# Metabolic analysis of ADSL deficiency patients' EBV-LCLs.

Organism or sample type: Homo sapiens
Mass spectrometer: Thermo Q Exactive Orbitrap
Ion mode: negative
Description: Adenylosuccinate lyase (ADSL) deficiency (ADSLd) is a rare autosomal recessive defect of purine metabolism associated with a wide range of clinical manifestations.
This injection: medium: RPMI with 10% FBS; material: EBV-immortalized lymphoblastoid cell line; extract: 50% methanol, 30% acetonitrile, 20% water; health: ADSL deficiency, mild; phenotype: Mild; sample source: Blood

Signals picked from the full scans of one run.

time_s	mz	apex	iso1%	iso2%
1123	114.938	4.8e4	-	-
1124	456.835	6.1e4	-	-
1126	352.865	5.3e4	-	-
1126	450.818	4.8e4	-	-
1127	158.944	8.7e4	-	-
1128	122.968	5.5e5	-	-
1128	355.873	5.0e4	-	-
1128	612.798	4.6e4	-	-
1129	80.917	2.0e5	-	-
1129	272.922	9.9e4	-	-
1129	425.843	5.7e4	-	-
1129	522.807	5.5e4	-	-
1129	408.856	4.6e4	-	-
1131	334.897	3.0e5	-	-
1131	400.868	2.8e5	-	-
1131	294.904	2.7e5	-	-
1131	268.925	1.5e5	-	-
1131	312.915	1.4e5	-	-
1131	196.936	9.4e4	-	-
1131	347.886	9.3e4	-	-
1131	506.832	7.3e4	-	-
1131	405.847	6.5e4	-	-
1131	417.856	6.3e4	-	-
1131	622.755	4.5e4	-	-
1132	440.861	9.8e4	-	-
1132	367.883	7.2e4	-	-
1132	115.004	6.1e4	-	-
1132	222.765	5.5e4	-	-
1132	450.842	5.2e4	-	-
1136	122.994	4.7e4	-	-
1138	101.981	8.9e4	-	-
1138	115.004	6.4e4	-	-
1140	200.933	5.2e4	-	-
1141	125.900	1.3e5	-	-
1141	370.873	4.8e4	-	-
1142	123.947	6.6e4	-	-
1142	192.911	5.6e4	-	-
1143	364.874	8.1e4	-	-
1145	264.909	6.3e4	-	-
1146	120.972	2.5e5	-	-
1146	195.906	1.7e5	-	-
1146	272.883	7.3e4	-	-
1146	115.004	6.3e4	-	-
1150	123.902	3.5e5	-	-
1150	114.938	5.1e4	-	-
1151	96.960	8.3e4	-	-
1151	206.047	4.8e4	-	-
1152	361.865	5.2e4	-	-
1152	269.212	4.8e4	-	-
1152	306.898	4.8e4	-	-
1154	397.860	6.6e4	-	-
1154	115.004	6.5e4	-	-
1157	344.878	1.0e5	-	-
1159	152.927	6.0e4	-	-
1160	125.900	1.2e5	-	-
1161	114.938	6.5e4	-	-
1163	224.916	8.5e4	-	-
1163	115.004	6.0e4	-	-
1168	125.900	1.2e5	-	-
1168	288.887	9.3e4	-	-
1168	246.930	6.0e4	-	-
1170	85.030	3.1e5	-	-
1173	115.004	5.9e4	-	-
1174	125.900	1.2e5	-	-
1174	99.009	5.9e4	-	-
1178	146.966	3.4e5	-	-
1180	118.009	6.7e4	-	-
1182	341.869	6.6e4	-	-
1183	115.004	5.6e4	-	-
1184	120.972	3.0e5	-	-
1186	125.900	1.1e5	-	-
1192	91.040	3.4e5	-	-
1194	120.972	2.9e5	-	-
1196	101.024	3.1e5	-	-
1196	125.900	1.1e5	-	-
1197	85.030	2.9e5	-	-
1197	235.905	4.9e4	-	-
1198	222.915	3.1e5	-	-
1198	123.946	9.9e4	-	-
1198	99.926	8.8e4	-	-
1198	180.958	8.1e4	-	-
1198	256.891	7.0e4	-	-
1198	266.929	6.3e4	-	-
1198	258.892	4.5e4	-	-
1200	111.009	4.8e4	-	-
1202	192.920	4.7e4	-	-
1203	115.004	6.6e4	-	-
1205	200.958	8.5e4	-	-
1207	122.994	5.0e4	-	-
1209	114.938	5.9e4	-	-
1210	99.009	6.9e4	-	-
1211	308.883	7.4e4	-	-
1216	85.030	3.0e5	-	-
1217	168.961	6.1e4	-	-
1220	125.900	1.1e5	-	-
1220	94.964	8.8e4	-	-
1221	123.902	3.3e5	-	-
1223	111.009	5.1e4	-	-
1224	156.949	4.5e4	-	-
1225	120.972	3.3e5	-	-
1225	99.009	7.1e4	-	-
1226	125.900	1.2e5	-	-
1226	114.938	6.7e4	-	-
1228	164.939	6.1e4	-	-
1230	178.951	5.4e4	-	-
1233	172.970	1.2e5	-	-
1234	175.061	1.4e5	-	-
1234	191.056	7.6e4	-	-
1234	243.088	4.5e4	-	-
1237	188.093	8.4e4	-	-
1238	255.901	7.0e4	-	-
1239	125.900	1.4e5	-	-
1239	193.072	1.0e5	-	-
1240	120.972	3.4e5	-	-
1240	74.994	1.8e5	-	-
1240	114.952	6.4e4	-	-
1242	114.938	5.7e4	-	-
1244	147.030	1.4e5	-	-
1244	262.145	4.7e4	-	-
1246	125.900	1.2e5	-	-
1247	114.938	5.9e4	-	-
1248	191.020	1.7e5	-	-
1248	133.014	4.6e4	-	-
1249	207.087	4.6e4	-	-
1252	125.900	1.2e5	-	-
1254	134.961	3.1e5	-	-
1254	123.946	1.7e5	-	-
1254	114.938	6.4e4	-	-
1258	114.938	4.7e4	-	-
1258	388.835	4.5e4	-	-
1263	125.900	1.2e5	-	-
1265	200.986	7.1e4	-	-
1267	125.900	1.4e5	-	-
1270	78.919	2.8e5	-	-
1270	190.016	6.3e4	-	-
1272	235.122	5.3e4	-	-
1274	80.917	3.7e5	-	-
1274	85.030	3.1e5	-	-
1274	122.994	4.9e4	-	-
1277	91.040	3.7e5	-	-
1280	123.902	4.4e5	-	-
1280	78.919	3.3e5	-	-
1281	80.917	3.6e5	-	-
1282	272.884	9.8e4	-	-
1282	196.904	4.7e4	-	-
1290	101.024	3.0e5	-	-
1291	94.993	5.8e5	-	-
1293	370.873	5.3e4	-	-
1295	107.934	3.6e5	-	-
1299	123.902	5.3e5	-	-
1299	125.900	2.1e5	-	-
1300	337.907	7.7e4	-	-
1303	123.902	5.9e5	-	-
1304	143.916	3.7e5	-	-
1304	195.906	2.4e5	-	-
1304	117.929	1.9e5	-	-
1304	192.911	8.5e4	-	-
1304	114.934	8.1e4	-	-
1304	272.884	8.1e4	-	-
1307	99.009	7.2e4	-	-
1307	330.881	4.7e4	-	-
1308	80.917	3.3e5	-	-
1308	171.969	4.5e4	-	-
1310	78.919	3.2e5	-	-
1310	125.900	2.1e5	-	-
1314	94.993	4.8e5	-	-
1314	361.865	4.7e4	-	-
1316	219.209	4.5e4	-	-
1322	125.900	1.7e5	-	-
1323	123.902	6.0e5	-	-
1325	94.993	3.7e5	-	-
1327	500.815	8.8e4	-	-
1328	436.845	5.1e4	-	-
1330	123.902	5.4e5	-	-
1332	99.926	5.7e4	-	-
1335	125.900	2.0e5	-	-
1336	291.896	1.2e5	-	-
1336	217.836	5.0e4	-	-
1340	125.900	2.0e5	-	-
1340	114.936	9.1e4	-	-
1342	118.918	5.3e4	-	-
1345	80.917	2.8e5	-	-
1351	417.856	5.5e4	-	-
1353	129.056	3.9e5	-	-
1353	364.874	7.6e4	-	-
1354	125.900	2.1e5	-	-
1355	123.902	5.5e5	-	-
1364	125.900	1.8e5	-	-
1364	114.936	7.8e4	-	-
1370	94.993	2.2e5	-	-
1374	123.902	5.4e5	-	-
1374	125.900	2.2e5	-	-
1379	344.878	1.0e5	-	-
1381	76.970	1.7e5	-	-
1381	114.936	7.5e4	-	-
1382	311.892	9.2e4	-	-
1382	397.860	7.6e4	-	-
1382	219.207	4.7e4	-	-
1384	123.902	5.5e5	-	-
1384	125.900	1.9e5	-	-
